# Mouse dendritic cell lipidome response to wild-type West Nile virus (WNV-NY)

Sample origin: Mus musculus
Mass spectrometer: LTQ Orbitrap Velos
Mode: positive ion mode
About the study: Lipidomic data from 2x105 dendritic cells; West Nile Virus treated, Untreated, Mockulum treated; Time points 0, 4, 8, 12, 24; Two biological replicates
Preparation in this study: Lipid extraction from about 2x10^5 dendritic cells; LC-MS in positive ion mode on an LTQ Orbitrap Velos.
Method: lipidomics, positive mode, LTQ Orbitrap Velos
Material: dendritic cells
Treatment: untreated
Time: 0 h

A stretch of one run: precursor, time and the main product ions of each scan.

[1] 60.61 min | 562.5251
strong (>30%): 263.2345 280.2591
medium (5-30%): 245.2150 298.2464 544.5948 545.5760
weak (<5%): 149.1851 163.1142 165.1153 179.1411 189.2397 281.2583 506.4142 527.5950

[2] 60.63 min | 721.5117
strong (>30%): 184.1399 185.0683 362.2418 397.3488 437.3635 649.7473 665.4677 703.7203
medium (5-30%): 451.4609 479.5717 645.5956 661.3040 663.6514 704.6865

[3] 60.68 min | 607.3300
strong (>30%): 279.0852 280.0938 336.1959 494.2238 550.3273 551.3214
medium (5-30%): 241.0151 272.1817 281.0868 297.0975 298.0909 335.1909 337.1813 495.2339

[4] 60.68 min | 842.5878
strong (>30%): 184.0752 314.3090 787.3371
medium (5-30%): 141.0426 176.1519 177.1097 219.1763 252.1996 259.2075 311.2485 311.2951 552.7573 573.3278 635.7144

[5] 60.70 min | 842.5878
strong (>30%): 784.5603 787.5106
medium (5-30%): 219.1063 259.2588 260.1795 727.8192 728.6301 731.3774 786.5496 788.4288 807.7526 823.8010 824.7928 825.7683

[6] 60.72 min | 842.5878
strong (>30%): 784.6860 787.3564
medium (5-30%): 184.1341 219.1350 259.2850 260.2192 523.5677 728.5704 783.9050 788.7235 807.7052 824.6818 825.5933
weak (<5%): 731.4089

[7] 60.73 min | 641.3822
strong (>30%): 267.2637 339.9817 623.8061 624.5098
medium (5-30%): 195.0730 283.3538 479.5697 496.5495 577.5544 584.4747 585.4670 605.6566 606.7155 622.6854

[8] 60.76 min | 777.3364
strong (>30%): 759.4308 760.3588
medium (5-30%): 391.4212
weak (<5%): 191.0375 300.9484 354.2216 386.4250 387.4043 636.5206 720.8092 721.7062 742.1453 761.1055 761.8848

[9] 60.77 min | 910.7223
strong (>30%): 650.6500 892.8717
medium (5-30%): 254.2489 283.2379 311.3721 485.4270 559.4387 649.6802 658.5388 668.7874 691.1630 826.6368 847.8577 855.1017

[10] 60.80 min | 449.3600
strong (>30%): 141.1028 142.1079 289.0530 290.1423 291.1494 431.4600
medium (5-30%): 99.1104 100.1217 143.0934 308.1928 309.1697 393.0598 413.4251 430.4178

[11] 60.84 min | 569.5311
strong (>30%): 457.1742
medium (5-30%): 401.1101 513.2358
weak (<5%): 98.0248 125.0751 225.7749 270.9623 288.9688 305.9578 350.0416 374.4601 418.9900 513.3575 528.7913

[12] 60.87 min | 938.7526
strong (>30%): 720.5057
medium (5-30%): 311.3510 502.3504 521.5621 608.8826 645.9302 792.6135 806.7372 869.1348 880.4664 882.8843 893.6713 896.0455 920.8462

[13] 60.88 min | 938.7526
strong (>30%): 720.4211 880.6562 882.8217
medium (5-30%): 281.2646 502.4530 549.4106 679.1818 702.4874 721.5618 853.7369 879.2502 893.5632 920.8091 921.6127

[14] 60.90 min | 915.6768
strong (>30%): 469.4365 650.2703 786.6605 787.6108 857.6827 859.6803 897.7819
medium (5-30%): 639.3925 676.1872 709.7025 830.5338 851.8293 855.9569 885.6112

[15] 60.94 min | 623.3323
strong (>30%): 117.0113 361.1006 417.1635
medium (5-30%): 147.0222 159.0223 165.0330 215.0855 323.1805 331.0895 353.1914 371.2023 387.1529 434.1620 623.3261

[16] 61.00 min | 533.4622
strong (>30%): 477.2509 515.5093
medium (5-30%): 268.2874 295.2184 346.3562 393.4322 461.5281 462.4895 476.1318 487.4481 488.3915 497.5529 514.5364 516.5257

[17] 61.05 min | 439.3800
strong (>30%): 367.3260 421.3858
medium (5-30%): 349.3282 383.1654 385.3300
weak (<5%): 347.3408 403.4157 422.1664

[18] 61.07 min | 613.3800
strong (>30%): 255.2342 500.2476 501.2509 557.3146
medium (5-30%): 256.2366 283.2656 284.2690 444.1837 445.1883 499.2469 556.3113
weak (<5%): 156.1395 277.2322 358.0686

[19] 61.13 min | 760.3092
strong (>30%): 314.3086 760.3096
medium (5-30%): 184.0753
weak (<5%): 508.0255

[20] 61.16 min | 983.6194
strong (>30%): 163.1132 219.1762
medium (5-30%): 181.1240 225.1503 702.3444 703.3381 704.3436
weak (<5%): 211.8854 305.8606 558.2825 677.5630 691.3172 692.3442 771.3403

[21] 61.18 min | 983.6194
strong (>30%): 648.3696 704.3834 742.3351 798.2999 854.3911
medium (5-30%): 636.3636 686.3811 692.3043 703.5397 965.6390
weak (<5%): 580.3195 691.4659 727.4944 740.7312

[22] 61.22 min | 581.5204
strong (>30%): 509.5233 563.6059
medium (5-30%): 437.4603 491.5354 525.2907
weak (<5%): 510.1728 562.9727

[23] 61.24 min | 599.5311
strong (>30%): 543.4550 581.5395 582.4185
medium (5-30%): 271.2156 313.3104 314.2952 459.4646 522.5542 545.6296 554.5188 563.6100 583.5137
weak (<5%): 183.1811 393.1279

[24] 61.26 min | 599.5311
strong (>30%): 543.3142 581.5613 582.5763
medium (5-30%): 183.1184 313.2484 315.2322 382.6740 466.5324 527.5330 541.4208 553.5095 564.5485 571.5902 580.9421

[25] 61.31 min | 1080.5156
strong (>30%): 623.3011 664.4579 874.3917
medium (5-30%): 417.1326 458.2132 873.7572
weak (<5%): 361.1513 634.4525

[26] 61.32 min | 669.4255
strong (>30%): 295.2917 340.0270 651.7015 652.4246
medium (5-30%): 255.2897 256.3164 277.3330 283.3194 480.5236 611.4693 623.6146 624.5145 640.4290 650.7354

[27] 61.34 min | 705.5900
strong (>30%): 184.0092 185.0004
medium (5-30%): 186.0035 687.6733

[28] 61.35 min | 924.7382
strong (>30%): 906.7828 907.8429
medium (5-30%): 488.1882 586.4762 630.6456 643.2413 650.1428 707.9242 858.1383 866.9451 868.6641 888.7340 893.2782 903.7743

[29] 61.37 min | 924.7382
strong (>30%): 868.7908 906.7644 907.7131
medium (5-30%): 311.1130 479.5382 699.7400 706.5781 742.8004 819.2224 835.7131 848.8905 878.4229 888.8379 889.8458

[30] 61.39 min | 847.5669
strong (>30%): 576.6609 637.4041 641.3823 791.5417 829.6562 830.4980
medium (5-30%): 575.7017 591.5120 642.3989 789.6238 790.4396 811.9781 812.9485 831.1865

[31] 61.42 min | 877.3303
strong (>30%): 821.5515 859.6320
medium (5-30%): 577.5919 578.6071 603.5275 604.6328 605.7429 606.6573 611.5520 658.5530 727.4115 820.4435 858.6761 860.4772

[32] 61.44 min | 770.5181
strong (>30%): 205.1606 219.1763 770.5188
medium (5-30%): 184.0751 334.1794 552.3485
weak (<5%): 185.0786 551.3653

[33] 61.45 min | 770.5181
strong (>30%): 219.1640 552.4369
medium (5-30%): 184.0452 203.1214 205.1486 334.2363 551.5189 629.6892 714.5488
weak (<5%): 553.4160 735.8340 752.5247 753.6755

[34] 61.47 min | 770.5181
strong (>30%): 219.1575 552.4418
medium (5-30%): 184.0231 203.1187 205.1300 334.2062 551.5391 629.6470 714.5215 735.5673
weak (<5%): 553.3890 628.7871 752.6815 753.6572

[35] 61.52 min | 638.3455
strong (>30%): 582.2518
medium (5-30%): 393.0910 394.0940 470.2216 525.1870 526.1887 526.2855 581.2482
weak (<5%): 255.2337 283.2648 337.0279 449.1350 469.2165 525.2822

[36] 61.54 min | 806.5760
strong (>30%): 183.9782 588.3605
medium (5-30%): 370.1525 589.3558 750.4144 788.7548
weak (<5%): 195.0396 241.0984 371.1980 535.6080 665.5919 749.7449 751.4243 789.7345

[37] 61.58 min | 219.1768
strong (>30%): 141.0430 163.1740 201.2545 203.1962
medium (5-30%): 88.9550
weak (<5%): 97.1091 145.1419

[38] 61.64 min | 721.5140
strong (>30%): 184.0107 661.4614 665.5344 703.5895
medium (5-30%): 185.1943 353.2783 397.3922 415.4389 623.7034 649.8281 663.6107 689.6469 704.6075 707.7164

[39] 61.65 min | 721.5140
strong (>30%): 184.0473 661.5939 665.5748 703.7625
medium (5-30%): 185.0939 311.3193 353.2720 397.3033 437.4497 465.5017 580.5491 649.6564 663.6698 702.7109

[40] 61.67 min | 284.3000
strong (>30%): 248.2812 249.2242 266.2700 267.2567
medium (5-30%): 158.1224 256.3091
weak (<5%): 102.1115 114.0902 151.1674 171.1922 172.2200 222.9941 224.2350 230.1992

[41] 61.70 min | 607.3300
strong (>30%): 279.1172 280.1207 607.3281
medium (5-30%): 223.0541 224.0575 281.1232 297.1286 298.1317 344.0930 362.1025 495.2006 551.2648
weak (<5%): 241.0649 336.1845

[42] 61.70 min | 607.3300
strong (>30%): 279.1080 280.1079 336.1945 550.3492 551.3290
medium (5-30%): 241.0422 272.2064 297.1173 298.1157 335.2000 337.2146 354.2121 494.2515 495.2483

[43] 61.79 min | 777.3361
strong (>30%): 721.5228 759.2887 760.3900
medium (5-30%): 353.2684 390.2916 636.7124
weak (<5%): 184.0216 392.3591 635.7010 664.6490 665.7351 722.5750

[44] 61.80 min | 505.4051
strong (>30%): 310.3806 449.5156 469.5737 488.4165
medium (5-30%): 241.3008 291.2489 333.3217 345.3073 375.4453 387.4192 432.4683 450.3862 459.5533 489.3301

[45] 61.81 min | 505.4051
strong (>30%): 487.4630
medium (5-30%): 249.2315 283.1337 310.3639 433.4817 449.4646 451.4281 459.5024 469.5631 477.4754 488.3798
weak (<5%): 207.0781 297.2499 415.4630

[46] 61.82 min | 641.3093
strong (>30%): 267.2156 339.9667 623.6711 624.3381
medium (5-30%): 585.3624 622.5366
weak (<5%): 195.0476 249.2529 283.3271 493.5536 584.3615 625.0958

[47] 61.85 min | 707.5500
strong (>30%): 184.0590
medium (5-30%): 185.0323 651.4509

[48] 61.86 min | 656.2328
strong (>30%): 607.1562
medium (5-30%): 237.0302 611.3823
weak (<5%): 311.1410 371.1708 607.8542

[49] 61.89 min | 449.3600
strong (>30%): 291.1294 431.4429
medium (5-30%): 85.0841 86.0711 141.0908 142.1004 143.0764 289.2070 290.1474 308.1861 309.1830 413.4720 430.4479 432.4226

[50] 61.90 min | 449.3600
strong (>30%): 141.1421 290.1694 291.1576 431.5095
medium (5-30%): 85.1190 86.1228 142.1153 184.1967 289.2433 308.2163 309.2607 413.4428
weak (<5%): 294.2490 393.3049

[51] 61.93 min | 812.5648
strong (>30%): 627.7201
medium (5-30%): 184.1391 618.0789 777.6025 794.6487 795.8071
weak (<5%): 558.2382 749.6699

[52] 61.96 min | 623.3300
strong (>30%): 117.0112 361.1003 417.1631
medium (5-30%): 147.0220 159.0222 165.0328 211.0538 215.0853 323.1803 331.0892 353.1910 371.2022 387.1525 623.3261

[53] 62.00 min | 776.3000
strong (>30%): 184.0752 476.0347 520.0250
medium (5-30%): 97.1022 294.2823 508.0240 758.2921
weak (<5%): 111.1182 185.0792 243.2909 387.2929 451.1703 452.1730

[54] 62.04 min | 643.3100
strong (>30%): 626.3105
medium (5-30%): 267.2986 340.1435 341.1273 342.1548 625.0529
weak (<5%): 405.3876 624.0340 627.1003

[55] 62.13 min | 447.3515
strong (>30%): 141.1209 289.1881 307.2404
medium (5-30%): 99.1245 149.0880 288.2389

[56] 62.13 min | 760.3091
strong (>30%): 314.3086 760.3097
medium (5-30%): 184.0753
weak (<5%): 508.0250

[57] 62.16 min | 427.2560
strong (>30%): 197.0138 213.0089 229.0040 265.0772 281.0723 427.2562
medium (5-30%): 194.9982 198.9931 210.9932 214.9883 263.0616 279.0569 279.0932 297.0675

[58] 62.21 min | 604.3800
strong (>30%): 241.0419 279.0984 297.0754 335.1552 493.2150 549.3033
medium (5-30%): 159.0357 222.9836 224.9786 343.1351 353.2595 399.1653 437.2037
weak (<5%): 575.3970

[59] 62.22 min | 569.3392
strong (>30%): 323.0649 405.1439 487.2234
medium (5-30%): 240.9859 256.9807 325.0810 337.0806 339.0608 389.1489 407.1594 419.1597 421.1419 471.2286 489.2384

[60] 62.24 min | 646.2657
strong (>30%): 627.7002 628.6611 629.6796
medium (5-30%): 311.3329 364.3812 367.3753 407.3011 441.4720 533.5603 589.5632 590.4899 601.5081 609.8766 637.2301
